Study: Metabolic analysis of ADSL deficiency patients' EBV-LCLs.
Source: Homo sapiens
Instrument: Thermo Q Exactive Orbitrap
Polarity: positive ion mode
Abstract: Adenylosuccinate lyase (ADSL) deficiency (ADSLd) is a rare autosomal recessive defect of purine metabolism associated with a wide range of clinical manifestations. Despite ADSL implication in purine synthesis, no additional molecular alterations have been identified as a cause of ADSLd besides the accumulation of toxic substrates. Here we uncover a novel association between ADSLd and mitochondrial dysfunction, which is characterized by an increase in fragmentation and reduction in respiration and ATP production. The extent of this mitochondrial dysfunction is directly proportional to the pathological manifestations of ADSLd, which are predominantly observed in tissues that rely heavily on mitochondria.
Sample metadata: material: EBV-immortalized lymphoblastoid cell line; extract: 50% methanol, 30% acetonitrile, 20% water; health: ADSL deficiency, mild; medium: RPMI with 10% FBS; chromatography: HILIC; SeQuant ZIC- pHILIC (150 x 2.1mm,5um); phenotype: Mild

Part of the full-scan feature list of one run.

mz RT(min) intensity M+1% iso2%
358.164 10.63 1.9e5 - -
212.013 10.63 1.5e5 - -
637.157 10.65 5.1e5 41 -
659.138 10.65 3.9e5 - -
77.022 10.65 2.2e5 - -
171.110 10.65 1.8e5 - -
354.285 10.65 1.4e5 - -
389.178 10.65 8.3e4 - -
346.047 10.67 6.8e5 - -
615.175 10.67 5.1e5 16 -
160.097 10.67 3.9e5 - -
194.118 10.67 3.8e5 - -
235.634 10.67 2.4e5 - -
130.159 10.67 2.0e5 - -
226.038 10.67 1.7e5 - -
291.065 10.67 9.6e4 - -
148.109 10.70 9.2e5 - -
148.076 10.70 7.8e5 - -
81.045 10.70 7.2e5 - -
74.096 10.70 6.3e5 - -
172.061 10.70 4.1e5 - -
148.074 10.70 3.9e5 - -
130.054 10.70 3.4e5 - -
98.984 10.70 3.4e5 - -
117.066 10.70 3.1e5 - -
148.036 10.70 3.1e5 - -
227.034 10.70 2.9e5 - -
308.067 10.70 2.9e5 - -
308.034 10.70 2.9e5 - -
306.076 10.70 2.4e5 - -
162.022 10.70 2.3e5 - -
130.090 10.70 2.3e5 - -
85.028 10.70 1.9e5 - -
76.021 10.70 1.8e5 - -
147.984 10.70 1.7e5 - -
215.023 10.70 8.9e4 - -
101.073 10.70 8.0e4 - -
116.071 10.72 1.1e6 - -
252.108 10.72 5.1e5 - -
360.151 10.72 3.2e5 - -
190.127 10.72 3.2e5 - -
131.047 10.72 2.9e5 - -
295.113 10.72 2.2e5 - -
168.069 10.72 1.6e5 - -
499.109 10.72 1.1e5 - -
206.102 10.72 1.0e5 - -
235.154 10.72 9.3e4 - -
131.034 10.74 7.7e5 - -
189.087 10.74 6.7e5 - -
107.060 10.74 2.0e5 - -
73.790 10.74 1.6e5 - -
476.058 10.74 1.1e5 - -
73.789 10.74 9.4e4 - -
147.624 10.74 8.2e4 - -
190.071 10.76 7.1e5 - -
542.068 10.76 4.6e5 - -
428.037 10.76 2.9e5 - -
268.060 10.76 2.4e5 - -
212.060 10.76 2.2e5 - -
80.049 10.76 2.2e5 - -
212.053 10.76 1.9e5 - -
126.136 10.76 1.0e5 - -
110.060 10.76 9.3e4 - -
112.039 10.76 8.2e4 - -
329.149 10.78 8.7e5 - -
148.012 10.78 7.8e5 - -
686.098 10.78 5.0e5 - -
170.042 10.78 4.4e5 - -
212.127 10.78 4.4e5 - -
212.064 10.78 4.1e5 - -
130.035 10.78 3.4e5 - -
130.066 10.78 3.2e5 - -
200.165 10.78 2.8e5 - -
198.124 10.78 1.9e5 - -
212.009 10.78 1.9e5 - -
108.081 10.78 1.9e5 - -
170.081 10.78 1.9e5 - -
386.192 10.78 1.8e5 - -
247.094 10.78 1.8e5 - -
130.009 10.78 1.7e5 - -
119.058 10.78 1.5e5 - -
198.112 10.78 1.4e5 - -
212.087 10.80 9.3e5 - -
252.144 10.80 5.6e5 - -
148.050 10.80 5.4e5 - -
99.055 10.80 3.6e5 - -
202.180 10.80 2.9e5 - -
88.112 10.80 2.7e5 - -
258.110 10.80 2.4e5 - -
317.096 10.80 2.3e5 - -
365.105 10.80 2.1e5 - -
233.077 10.80 2.0e5 - -
383.218 10.80 1.7e5 - -
215.103 10.80 1.7e5 - -
162.984 10.80 1.6e5 - -
148.080 10.82 9.1e5 - -
473.120 10.82 7.6e5 - -
213.094 10.82 5.6e5 - -
361.059 10.82 5.4e5 - -
175.071 10.82 4.6e5 - -
423.183 10.82 4.3e5 - -
212.082 10.82 3.7e5 - -
112.051 10.82 3.3e5 - -
244.166 10.82 3.2e5 - -
339.077 10.82 2.8e5 - -
127.087 10.82 2.5e5 - -
127.050 10.82 2.2e5 - -
212.012 10.82 1.8e5 - -
146.081 10.82 1.8e5 - -
476.306 10.82 1.8e5 - -
496.421 10.82 1.5e5 - -
154.086 10.82 1.5e5 - -
205.118 10.82 1.3e5 - -
126.055 10.84 3.5e5 - -
383.041 10.84 2.1e5 - -
543.071 10.84 2.0e5 - -
251.055 10.84 1.8e5 - -
298.097 10.84 1.6e5 - -
344.066 10.84 1.6e5 - -
218.102 10.84 1.4e5 - -
95.024 10.84 1.1e5 - -
216.063 10.86 6.8e5 - -
227.114 10.86 5.1e5 - -
214.006 10.86 3.0e5 - -
191.111 10.86 2.9e5 - -
151.123 10.86 2.1e5 - -
204.087 10.86 1.8e5 - -
225.123 10.86 1.3e5 - -
234.065 10.86 1.3e5 - -
137.065 10.86 1.2e5 - -
152.071 10.86 1.1e5 - -
240.171 10.86 1.0e5 - -
167.107 10.86 9.7e4 - -
185.129 10.86 9.5e4 - -
364.342 10.86 8.8e4 - -
212.177 10.86 8.5e4 - -
236.073 10.88 6.8e5 - -
275.104 10.88 5.9e5 - -
138.066 10.88 2.0e5 - -
427.154 10.88 1.4e5 - -
236.149 10.88 1.3e5 - -
182.081 10.88 9.6e4 - -
247.129 10.88 9.5e4 - -
217.118 10.88 9.4e4 - -
134.081 10.88 9.4e4 - -
188.055 10.88 9.3e4 - -
72.081 10.88 8.3e4 - -
244.079 10.88 8.3e4 - -
272.172 10.90 4.6e5 - -
145.097 10.90 2.6e5 - -
256.165 10.90 2.1e5 - -
193.095 10.90 2.1e5 - -
114.066 10.90 1.6e5 - -
426.047 10.90 1.4e5 - -
391.284 10.90 1.4e5 - -
253.999 10.90 1.4e5 - -
203.103 10.90 1.4e5 - -
380.337 10.90 1.3e5 - -
74.060 10.90 1.1e5 - -
156.138 10.90 1.1e5 - -
610.184 10.90 1.0e5 - -
155.082 10.90 9.9e4 - -
168.123 10.90 9.8e4 - -
158.118 10.90 9.8e4 - -
268.154 10.90 9.4e4 - -
354.285 10.90 8.8e4 - -
212.113 10.90 8.3e4 - -
86.060 10.93 6.9e5 - -
216.067 10.93 6.5e5 - -
128.954 10.93 6.2e5 - -
195.032 10.93 3.7e5 - -
405.199 10.93 2.9e5 - -
344.035 10.93 2.7e5 - -
252.048 10.93 2.0e5 - -
276.196 10.93 2.0e5 - -
145.134 10.93 1.8e5 - -
135.102 10.93 1.7e5 - -
144.102 10.93 1.4e5 - -
246.133 10.93 1.2e5 - -
335.158 10.93 1.0e5 - -
215.125 10.93 9.8e4 - -
168.102 10.93 9.6e4 - -
142.123 10.93 9.2e4 - -
169.097 10.93 8.9e4 - -
161.092 10.93 8.8e4 - -
309.204 10.93 8.5e4 - -
172.133 10.93 8.4e4 - -
201.160 10.93 8.2e4 - -
242.158 10.93 8.1e4 - -
261.121 10.95 3.1e5 - -
300.202 10.95 2.1e5 - -
172.097 10.95 1.8e5 - -
193.134 10.95 1.4e5 - -
156.102 10.95 1.3e5 - -
170.118 10.95 1.3e5 - -
89.071 10.95 1.2e5 - -
180.159 10.95 1.2e5 - -
208.127 10.95 1.1e5 - -
103.087 10.95 1.0e5 - -
87.092 10.95 1.0e5 - -
